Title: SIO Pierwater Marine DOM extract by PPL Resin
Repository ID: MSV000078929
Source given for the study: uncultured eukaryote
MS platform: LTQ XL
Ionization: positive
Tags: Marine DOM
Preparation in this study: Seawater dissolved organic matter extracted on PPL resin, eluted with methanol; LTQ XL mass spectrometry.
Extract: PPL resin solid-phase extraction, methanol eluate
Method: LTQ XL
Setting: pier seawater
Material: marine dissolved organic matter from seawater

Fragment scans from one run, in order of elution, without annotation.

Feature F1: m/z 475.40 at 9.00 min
458.363 <12>, 457.375 <100>, 443.273 <72>, 431.307 <30>, 415.296 <19>,
413.396 <9>, 401.265 <10>, 399.304 <7>, 387.342 <7>, 362.384 <25>

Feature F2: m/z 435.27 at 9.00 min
418.284 <24>, 417.239 <76>, 405.296 <12>, 404.242 <28>, 403.238 <100>,
391.269 <30>, 375.397 <29>, 373.325 <16>, 361.246 <13>, 359.237 <15>

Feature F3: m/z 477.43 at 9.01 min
460.288 <8>, 459.283 <75>, 445.242 <100>, 441.378 <11>, 433.297 <43>,
417.275 <27>, 415.361 <14>, 403.306 <15>, 401.324 <9>, 389.270 <12>

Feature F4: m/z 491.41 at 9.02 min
473.331 <64>, 460.414 <11>, 459.342 <100>, 455.355 <11>, 447.402 <42>,
431.289 <21>, 429.313 <14>, 417.300 <12>, 415.228 <10>, 403.257 <12>

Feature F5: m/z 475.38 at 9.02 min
458.445 <16>, 457.326 <100>, 443.291 <75>, 431.281 <35>, 415.385 <13>,
413.362 <16>, 401.283 <9>, 399.184 <8>, 387.256 <8>, 362.317 <24>

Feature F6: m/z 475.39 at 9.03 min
458.416 <15>, 457.361 <100>, 443.251 <91>, 439.365 <9>, 431.371 <41>,
415.258 <20>, 413.328 <12>, 401.282 <10>, 387.342 <8>, 362.350 <29>

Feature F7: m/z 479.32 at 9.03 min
461.285 <61>, 447.350 <100>, 435.292 <41>, 419.327 <31>, 417.330 <20>,
405.280 <19>, 403.401 <9>, 391.393 <12>, 375.322 <8>, 351.217 <8>

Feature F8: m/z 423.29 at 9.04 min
406.376 <8>, 405.246 <61>, 391.207 <100>, 379.259 <23>, 377.198 <6>,
363.258 <25>, 361.249 <11>, 349.214 <12>, 347.249 <6>, 335.354 <7>

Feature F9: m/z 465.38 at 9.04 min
448.389 <11>, 447.279 <64>, 433.218 <100>, 429.370 <9>, 421.284 <31>,
405.263 <29>, 403.304 <15>, 391.333 <19>, 389.271 <9>, 377.289 <9>

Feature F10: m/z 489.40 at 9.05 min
471.257 <67>, 459.398 <7>, 457.275 <100>, 453.340 <12>, 445.291 <40>,
429.288 <23>, 427.288 <17>, 415.270 <17>, 413.369 <8>, 361.346 <9>

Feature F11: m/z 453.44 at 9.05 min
436.357 <8>, 435.419 <100>, 422.283 <13>, 421.278 <48>, 417.463 <5>,
409.278 <8>, 393.247 <13>, 391.253 <5>, 379.181 <9>, 322.331 <16>

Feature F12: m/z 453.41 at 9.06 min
436.312 <27>, 435.377 <100>, 422.268 <40>, 421.288 <65>, 410.362 <10>,
409.361 <18>, 394.300 <13>, 393.268 <28>, 379.205 <19>, 322.397 <22>

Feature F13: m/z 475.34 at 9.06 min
458.369 <12>, 457.301 <100>, 443.233 <66>, 439.463 <6>, 431.298 <33>,
415.312 <20>, 413.318 <14>, 401.244 <13>, 399.312 <6>, 362.276 <23>

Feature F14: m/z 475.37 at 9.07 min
458.326 <6>, 457.367 <100>, 443.227 <62>, 439.307 <8>, 431.304 <28>,
415.301 <15>, 413.351 <10>, 401.245 <12>, 362.342 <29>, 249.146 <7>

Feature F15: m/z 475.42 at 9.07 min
458.295 <16>, 457.359 <100>, 444.274 <7>, 443.248 <68>, 439.250 <9>,
431.334 <32>, 415.335 <16>, 413.323 <11>, 401.309 <8>, 362.368 <25>

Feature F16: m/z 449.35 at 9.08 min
432.297 <35>, 431.315 <80>, 418.242 <49>, 417.231 <100>, 406.344 <15>,
405.254 <36>, 390.313 <16>, 389.261 <29>, 387.332 <18>, 375.222 <15>

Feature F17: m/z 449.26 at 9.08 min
432.316 <15>, 431.248 <62>, 418.302 <22>, 417.214 <100>, 405.316 <35>,
390.285 <17>, 389.334 <32>, 375.335 <17>, 373.159 <11>, 361.072 <18>

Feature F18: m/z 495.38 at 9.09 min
477.307 <62>, 463.321 <100>, 459.369 <10>, 451.387 <27>, 435.312 <37>,
433.384 <14>, 421.248 <22>, 419.359 <9>, 407.256 <8>, 391.277 <7>

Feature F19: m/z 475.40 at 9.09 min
458.478 <19>, 457.343 <100>, 443.284 <75>, 431.256 <39>, 415.344 <19>,
413.375 <10>, 401.344 <12>, 387.370 <8>, 362.367 <26>, 347.260 <9>

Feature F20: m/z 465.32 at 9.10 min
447.274 <63>, 435.454 <7>, 433.274 <100>, 421.370 <29>, 419.337 <7>,
405.262 <34>, 403.273 <19>, 391.293 <24>, 377.284 <12>, 363.294 <7>

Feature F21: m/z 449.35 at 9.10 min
432.281 <14>, 431.262 <62>, 418.297 <17>, 417.268 <100>, 413.252 <12>,
405.295 <37>, 390.233 <9>, 389.239 <20>, 387.370 <16>, 375.282 <12>

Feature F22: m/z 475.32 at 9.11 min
458.443 <20>, 457.342 <100>, 443.295 <78>, 439.433 <10>, 431.431 <30>,
415.402 <20>, 413.262 <14>, 401.318 <10>, 399.236 <9>, 362.288 <20>

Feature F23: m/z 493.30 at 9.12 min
475.362 <60>, 461.334 <100>, 457.415 <9>, 449.408 <34>, 433.257 <29>,
431.382 <14>, 419.295 <17>, 417.426 <10>, 405.376 <9>, 335.357 <9>

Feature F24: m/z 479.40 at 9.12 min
462.313 <7>, 461.305 <65>, 447.258 <100>, 443.311 <9>, 435.270 <27>,
419.288 <31>, 417.394 <14>, 405.237 <20>, 403.336 <7>, 391.313 <11>

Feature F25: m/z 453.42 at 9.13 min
436.351 <30>, 435.344 <98>, 425.372 <12>, 422.258 <28>, 421.256 <100>,
409.285 <17>, 393.276 <32>, 379.255 <28>, 365.267 <11>, 322.398 <17>

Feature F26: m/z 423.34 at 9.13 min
406.353 <32>, 405.223 <62>, 392.246 <38>, 391.158 <100>, 379.386 <19>,
377.177 <12>, 364.222 <18>, 363.171 <36>, 349.323 <16>, 335.311 <11>

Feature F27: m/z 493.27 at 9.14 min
475.322 <59>, 461.236 <100>, 457.270 <9>, 449.389 <37>, 433.271 <32>,
431.272 <16>, 419.190 <25>, 417.303 <10>, 405.208 <9>, 334.953 <6>

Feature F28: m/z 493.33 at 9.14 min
475.283 <60>, 461.273 <100>, 457.427 <6>, 449.351 <27>, 433.348 <26>,
431.381 <12>, 419.277 <14>, 417.227 <7>, 405.376 <9>, 389.324 <9>

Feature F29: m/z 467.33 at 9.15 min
449.243 <72>, 435.371 <100>, 434.770 <9>, 423.269 <27>, 407.209 <38>,
405.270 <14>, 393.241 <26>, 391.287 <8>, 379.321 <9>, 353.215 <8>

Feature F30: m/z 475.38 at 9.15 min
458.404 <18>, 457.304 <100>, 443.281 <74>, 431.303 <31>, 429.263 <7>,
415.323 <17>, 413.316 <12>, 401.388 <8>, 399.338 <7>, 362.329 <22>

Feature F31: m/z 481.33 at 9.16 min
463.238 <56>, 449.194 <100>, 445.269 <6>, 437.254 <23>, 431.300 <9>,
421.223 <31>, 419.356 <9>, 407.264 <15>, 405.374 <10>, 393.317 <8>

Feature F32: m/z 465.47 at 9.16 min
448.327 <8>, 447.271 <66>, 435.345 <8>, 433.251 <100>, 421.285 <38>,
405.359 <28>, 403.276 <15>, 391.304 <25>, 389.302 <9>, 377.311 <9>

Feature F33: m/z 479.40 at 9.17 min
461.272 <67>, 451.211 <9>, 447.244 <100>, 443.320 <8>, 435.283 <27>,
419.223 <37>, 417.302 <16>, 405.264 <19>, 403.275 <9>, 391.248 <9>

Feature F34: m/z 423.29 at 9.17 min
405.239 <65>, 392.366 <11>, 391.298 <100>, 379.227 <22>, 377.320 <9>,
373.241 <9>, 363.185 <34>, 361.166 <11>, 349.186 <19>, 335.240 <17>

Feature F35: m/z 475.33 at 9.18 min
458.467 <17>, 457.342 <100>, 443.258 <79>, 439.392 <15>, 431.240 <34>,
415.290 <22>, 413.231 <13>, 401.239 <14>, 362.351 <24>, 347.144 <9>

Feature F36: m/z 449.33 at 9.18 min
432.269 <26>, 431.256 <78>, 418.315 <34>, 417.227 <100>, 406.331 <15>,
405.249 <44>, 390.207 <16>, 389.263 <26>, 387.319 <14>, 375.269 <11>

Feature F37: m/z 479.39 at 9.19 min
462.365 <11>, 461.259 <60>, 448.388 <10>, 447.245 <100>, 443.401 <10>,
435.362 <34>, 419.187 <26>, 417.390 <15>, 405.286 <14>, 391.372 <10>

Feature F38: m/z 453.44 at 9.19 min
436.284 <11>, 435.326 <100>, 422.309 <10>, 421.255 <92>, 409.226 <18>,
393.276 <32>, 379.312 <26>, 365.301 <10>, 349.352 <8>, 322.337 <13>

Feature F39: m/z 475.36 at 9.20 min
458.362 <8>, 457.377 <100>, 443.297 <66>, 431.409 <28>, 415.199 <18>,
413.372 <9>, 401.330 <9>, 399.223 <9>, 387.319 <8>, 362.306 <26>

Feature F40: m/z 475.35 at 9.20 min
458.474 <10>, 457.360 <100>, 443.295 <70>, 439.315 <11>, 431.309 <28>,
415.306 <21>, 413.432 <9>, 401.251 <10>, 387.331 <10>, 362.364 <27>

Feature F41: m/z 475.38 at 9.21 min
458.391 <16>, 457.322 <100>, 444.373 <11>, 443.260 <97>, 439.290 <12>,
431.380 <38>, 415.390 <20>, 413.370 <10>, 401.246 <17>, 362.312 <20>

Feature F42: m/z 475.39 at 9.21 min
458.406 <24>, 457.322 <100>, 443.269 <86>, 439.344 <11>, 431.348 <45>,
415.217 <22>, 413.363 <13>, 401.314 <14>, 387.284 <10>, 362.404 <26>

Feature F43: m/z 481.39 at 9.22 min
463.291 <63>, 449.286 <100>, 445.325 <11>, 437.379 <21>, 435.225 <10>,
421.311 <39>, 419.355 <11>, 407.223 <24>, 405.306 <7>, 393.402 <9>

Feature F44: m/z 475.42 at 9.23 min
458.510 <12>, 457.351 <100>, 443.214 <76>, 439.362 <9>, 431.309 <27>,
415.267 <21>, 413.292 <11>, 401.355 <12>, 387.263 <7>, 362.363 <31>

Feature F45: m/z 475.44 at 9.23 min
458.422 <25>, 457.370 <100>, 444.254 <14>, 443.274 <96>, 439.271 <17>,
431.277 <48>, 415.283 <21>, 413.239 <18>, 401.245 <11>, 362.357 <27>

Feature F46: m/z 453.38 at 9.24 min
436.428 <16>, 435.333 <100>, 422.340 <33>, 421.215 <83>, 410.410 <11>,
409.175 <14>, 394.241 <12>, 393.050 <43>, 379.127 <17>, 322.324 <17>

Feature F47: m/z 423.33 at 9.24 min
406.335 <26>, 405.249 <69>, 392.307 <22>, 391.216 <100>, 379.259 <19>,
373.290 <10>, 364.259 <10>, 363.193 <31>, 361.325 <10>, 349.286 <15>

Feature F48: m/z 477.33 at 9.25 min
459.344 <71>, 447.332 <7>, 445.240 <100>, 441.322 <8>, 433.329 <41>,
427.204 <6>, 417.270 <22>, 415.298 <16>, 403.348 <16>, 389.188 <8>

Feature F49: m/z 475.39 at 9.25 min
458.398 <16>, 457.363 <100>, 445.338 <7>, 443.319 <73>, 439.296 <12>,
431.340 <33>, 415.230 <16>, 401.201 <10>, 399.363 <8>, 362.372 <23>

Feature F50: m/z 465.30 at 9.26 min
447.241 <64>, 435.420 <8>, 433.243 <100>, 421.281 <30>, 405.318 <31>,
403.323 <18>, 391.245 <23>, 389.172 <7>, 377.222 <12>, 361.219 <8>

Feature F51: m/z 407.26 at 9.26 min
390.324 <14>, 389.246 <83>, 376.252 <10>, 375.255 <100>, 371.320 <9>,
363.357 <25>, 361.296 <8>, 347.334 <24>, 345.314 <12>, 333.341 <20>

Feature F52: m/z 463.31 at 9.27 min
445.290 <54>, 435.329 <7>, 431.240 <100>, 419.346 <33>, 413.225 <7>,
403.308 <19>, 401.323 <14>, 389.219 <14>, 387.306 <9>, 375.348 <8>

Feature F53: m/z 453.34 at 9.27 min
436.253 <8>, 435.370 <100>, 422.219 <8>, 421.218 <50>, 409.364 <10>,
394.273 <4>, 393.273 <11>, 391.289 <5>, 379.281 <7>, 322.339 <17>

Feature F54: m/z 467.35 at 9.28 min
450.457 <8>, 449.259 <71>, 435.216 <100>, 423.292 <28>, 417.264 <9>,
407.243 <44>, 405.244 <12>, 393.293 <26>, 391.154 <8>, 379.195 <9>

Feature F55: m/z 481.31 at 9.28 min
463.303 <71>, 449.261 <100>, 445.321 <8>, 437.305 <29>, 421.227 <41>,
419.362 <16>, 407.279 <22>, 405.348 <9>, 393.279 <8>, 353.176 <8>

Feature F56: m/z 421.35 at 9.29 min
404.348 <52>, 403.245 <69>, 390.238 <73>, 389.198 <100>, 378.299 <14>,
377.279 <34>, 362.268 <17>, 361.237 <28>, 348.256 <12>, 347.318 <19>

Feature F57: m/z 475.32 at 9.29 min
458.381 <9>, 457.354 <100>, 443.244 <69>, 439.321 <7>, 431.305 <28>,
415.391 <14>, 413.267 <9>, 401.315 <14>, 362.434 <25>, 249.170 <8>

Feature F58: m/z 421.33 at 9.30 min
404.339 <11>, 403.230 <60>, 390.271 <17>, 389.252 <100>, 377.286 <41>,
361.273 <31>, 359.299 <14>, 347.207 <22>, 345.232 <13>, 333.320 <9>

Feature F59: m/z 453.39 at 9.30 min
435.348 <100>, 425.319 <9>, 421.243 <93>, 417.296 <8>, 409.242 <17>,
393.377 <38>, 391.268 <17>, 379.300 <26>, 377.314 <9>, 322.400 <16>

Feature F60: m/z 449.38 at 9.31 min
432.319 <15>, 431.252 <64>, 419.330 <12>, 418.303 <14>, 417.278 <100>,
413.182 <12>, 405.304 <41>, 389.345 <29>, 387.284 <26>, 375.228 <15>
